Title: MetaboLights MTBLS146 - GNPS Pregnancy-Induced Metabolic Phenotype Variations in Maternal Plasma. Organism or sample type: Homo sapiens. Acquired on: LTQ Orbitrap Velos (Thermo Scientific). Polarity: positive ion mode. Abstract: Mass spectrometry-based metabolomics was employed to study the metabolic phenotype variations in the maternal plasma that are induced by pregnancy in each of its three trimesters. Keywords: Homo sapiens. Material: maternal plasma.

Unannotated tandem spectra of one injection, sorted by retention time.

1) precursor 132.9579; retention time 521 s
m/z: 89.001, 101.040, 87.077, 105.111, 88.059, 115.089, 89.999
I(rel): 100, 45, 16, 14, 5, 5, 3

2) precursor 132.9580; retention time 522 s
m/z: 89.001, 101.041, 87.078, 105.113, 88.066, 90.038
I(rel): 100, 46, 14, 13, 7, 3

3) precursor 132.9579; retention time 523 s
m/z: 88.981, 101.012, 87.025, 105.026, 86.101, 88.048, 115.094, 90.059
I(rel): 100, 43, 15, 14, 13, 6, 5, 4

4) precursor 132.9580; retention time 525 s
m/z: 88.992, 101.031, 105.098, 87.093, 88.080, 115.123, 90.070
I(rel): 100, 49, 14, 13, 7, 4, 4

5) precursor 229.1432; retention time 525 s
m/z: 211.152, 147.085, 129.101, 193.116, 111.103, 197.058, 183.119, 141.140
I(rel): 100, 42, 34, 11, 6, 4, 4, 4

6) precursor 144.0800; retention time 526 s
m/z: 112.071, 98.119, 126.074, 117.160, 116.157, 84.103, 127.052, 101.071, 85.027, 111.110, 102.099, 127.888, 97.123, 71.084
I(rel): 100, 80, 73, 70, 67, 63, 50, 25, 11, 11, 11, 4, 4, 4

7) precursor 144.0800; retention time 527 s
m/z: 112.082, 117.044, 127.101, 126.010, 84.118, 116.103, 101.113, 113.155, 109.116, 86.096, 85.056, 115.127, 103.097
I(rel): 100, 87, 79, 58, 39, 26, 21, 11, 9, 7, 7, 6, 5

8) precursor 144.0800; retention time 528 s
m/z: 117.126, 112.108, 127.098, 116.153, 84.113, 101.061, 101.885, 85.050, 111.102, 99.117, 113.027, 88.066
I(rel): 100, 50, 43, 33, 27, 14, 12, 9, 9, 5, 5, 4

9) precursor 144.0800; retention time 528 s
m/z: 101.015, 102.122, 128.134, 113.046, 130.993, 100.045
I(rel): 100, 76, 64, 41, 30, 28

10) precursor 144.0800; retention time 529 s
m/z: 112.146, 117.095, 127.151, 98.123, 100.983, 128.021, 99.028, 111.000, 113.042, 85.064, 103.017, 116.050, 54.931
I(rel): 100, 97, 93, 65, 29, 19, 14, 11, 11, 10, 6, 5, 5

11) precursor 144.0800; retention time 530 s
m/z: 126.946, 112.045, 102.000, 84.108, 118.132, 101.112, 113.005, 83.091, 130.022, 115.112
I(rel): 100, 66, 17, 13, 13, 13, 9, 7, 6, 4

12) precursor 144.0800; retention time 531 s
m/z: 117.074, 98.064, 127.076, 126.134, 99.094, 100.980, 102.114, 129.109, 111.091, 128.110, 88.100, 115.109, 81.049, 118.097
I(rel): 100, 94, 94, 36, 31, 19, 19, 16, 11, 10, 10, 8, 8, 4

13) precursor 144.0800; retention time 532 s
m/z: 127.124, 117.144, 99.110, 115.096, 128.022, 82.017, 116.136, 109.092
I(rel): 100, 73, 29, 17, 14, 7, 6, 4

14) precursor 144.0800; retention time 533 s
m/z: 127.137, 112.102, 101.043, 126.088, 117.151, 85.075, 102.057, 83.098, 113.132
I(rel): 100, 42, 20, 19, 17, 6, 6, 4, 3

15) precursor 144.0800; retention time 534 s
m/z: 127.040, 112.074, 99.055, 98.131, 126.147, 117.136, 111.133, 100.980, 100.120, 108.935
I(rel): 100, 38, 30, 18, 15, 10, 9, 7, 6, 3

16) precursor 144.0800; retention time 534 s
m/z: 127.053, 112.112, 98.118, 126.094, 100.980, 111.116, 115.126, 113.141, 102.073, 103.131, 85.038, 109.084
I(rel): 100, 81, 41, 32, 14, 9, 9, 7, 7, 4, 3, 3

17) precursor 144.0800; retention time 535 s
m/z: 127.061, 112.088, 99.070, 98.098, 84.120, 126.060, 101.012, 85.116, 102.096, 115.088, 111.077, 117.145, 109.142, 100.041
I(rel): 100, 55, 37, 35, 30, 22, 14, 12, 10, 7, 6, 6, 4, 3

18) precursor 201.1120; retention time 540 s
m/z: 183.093, 129.046, 111.100, 147.096, 169.039, 186.157, 155.057, 101.034, 157.090
I(rel): 100, 88, 25, 9, 8, 4, 4, 4, 3

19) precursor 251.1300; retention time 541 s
m/z: 223.003, 218.997, 233.131, 205.014, 191.026, 208.855, 207.040, 206.215
I(rel): 100, 24, 16, 13, 6, 5, 4, 3

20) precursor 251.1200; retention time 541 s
m/z: 223.069, 219.057, 233.184, 205.073, 207.078, 191.145
I(rel): 100, 20, 17, 11, 6, 5

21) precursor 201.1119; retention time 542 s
m/z: 183.097, 129.113, 111.102, 169.019, 147.096, 173.095, 186.136, 155.178, 101.113, 165.179, 157.075
I(rel): 100, 94, 29, 8, 6, 5, 4, 4, 4, 4, 3

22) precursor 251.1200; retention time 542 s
m/z: 223.006, 218.995, 233.153, 205.070, 190.982, 207.024, 209.074, 206.168
I(rel): 100, 21, 14, 12, 6, 5, 4, 3

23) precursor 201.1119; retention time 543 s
m/z: 183.107, 129.066, 111.097, 147.084, 173.092, 169.026, 155.073, 101.136, 186.103
I(rel): 100, 84, 29, 8, 7, 7, 5, 4, 3

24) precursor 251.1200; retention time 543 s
m/z: 223.039, 219.059, 233.153, 204.970, 209.098, 191.072, 207.145, 237.079, 193.162
I(rel): 100, 22, 18, 10, 5, 5, 4, 4, 3

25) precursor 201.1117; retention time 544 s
m/z: 183.087, 129.065, 111.072, 146.980, 169.077, 173.068, 155.037, 101.132, 165.088, 186.112
I(rel): 100, 95, 27, 7, 6, 5, 5, 4, 4, 3

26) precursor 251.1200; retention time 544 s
m/z: 223.005, 218.955, 233.149, 204.983, 191.069, 207.126, 209.095
I(rel): 100, 20, 15, 12, 6, 6, 3

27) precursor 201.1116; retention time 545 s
m/z: 183.075, 129.044, 111.076, 169.009, 147.064, 173.117, 155.027, 157.016, 186.111, 101.073
I(rel): 100, 77, 25, 8, 7, 5, 4, 4, 4, 4

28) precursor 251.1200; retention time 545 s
m/z: 222.982, 219.041, 233.160, 204.985, 207.032, 191.024, 206.076, 208.993, 237.148
I(rel): 100, 19, 15, 10, 6, 5, 4, 3, 3

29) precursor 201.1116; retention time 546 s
m/z: 183.081, 129.074, 111.061, 147.094, 169.043, 173.048, 155.017, 101.042, 165.188, 186.219
I(rel): 100, 94, 27, 9, 8, 5, 5, 4, 4, 3

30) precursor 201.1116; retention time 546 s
m/z: 183.086, 129.084, 111.089, 169.141, 147.089, 173.078, 155.087, 186.113, 157.095, 171.069, 101.116
I(rel): 100, 98, 25, 7, 7, 7, 6, 4, 4, 4, 3

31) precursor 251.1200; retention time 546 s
m/z: 223.008, 219.030, 233.154, 205.031, 207.154, 191.058, 209.104
I(rel): 100, 18, 13, 8, 5, 4, 4

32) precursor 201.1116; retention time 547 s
m/z: 183.089, 129.101, 111.053, 169.021, 155.103, 147.121, 173.172, 101.114, 186.099, 171.021, 157.081
I(rel): 100, 91, 27, 8, 7, 6, 5, 4, 4, 4, 3

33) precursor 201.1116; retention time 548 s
m/z: 183.086, 129.030, 111.084, 169.024, 155.070, 147.070, 173.159, 101.069, 157.095, 186.130
I(rel): 100, 89, 26, 6, 6, 6, 5, 4, 4, 4

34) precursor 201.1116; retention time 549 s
m/z: 183.113, 129.078, 111.084, 169.137, 147.120, 173.106, 155.114, 171.015, 157.155, 186.131
I(rel): 100, 85, 22, 7, 6, 5, 5, 4, 3, 3

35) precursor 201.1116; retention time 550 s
m/z: 183.139, 129.099, 111.109, 169.157, 147.097, 155.070, 173.190, 171.094
I(rel): 100, 87, 25, 8, 7, 5, 5, 4

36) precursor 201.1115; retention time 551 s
m/z: 183.122, 129.084, 111.098, 145.185, 147.074, 159.187, 169.079, 155.045, 173.096, 142.149, 157.133
I(rel): 100, 78, 26, 9, 6, 5, 4, 4, 4, 4, 3

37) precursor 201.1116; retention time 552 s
m/z: 183.110, 129.072, 111.078, 145.155, 86.117, 128.166, 142.114, 147.076, 169.018, 159.135, 154.986, 173.056, 101.080
I(rel): 100, 81, 23, 10, 9, 8, 6, 6, 5, 5, 4, 4, 4

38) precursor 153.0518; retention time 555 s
m/z: 121.047, 135.082, 125.123, 111.119, 107.127, 93.098, 138.851, 123.108, 109.068, 95.055, 136.028
I(rel): 100, 86, 55, 21, 18, 10, 10, 7, 6, 6, 6

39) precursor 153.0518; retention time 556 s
m/z: 121.061, 135.072, 125.086, 111.108, 107.101, 93.123, 139.108, 136.097, 97.107, 123.145, 83.110
I(rel): 100, 85, 54, 18, 15, 12, 8, 8, 7, 4, 4

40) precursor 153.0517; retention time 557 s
m/z: 121.051, 135.045, 125.065, 93.082, 139.095, 95.101, 123.120
I(rel): 100, 84, 35, 11, 8, 7, 4
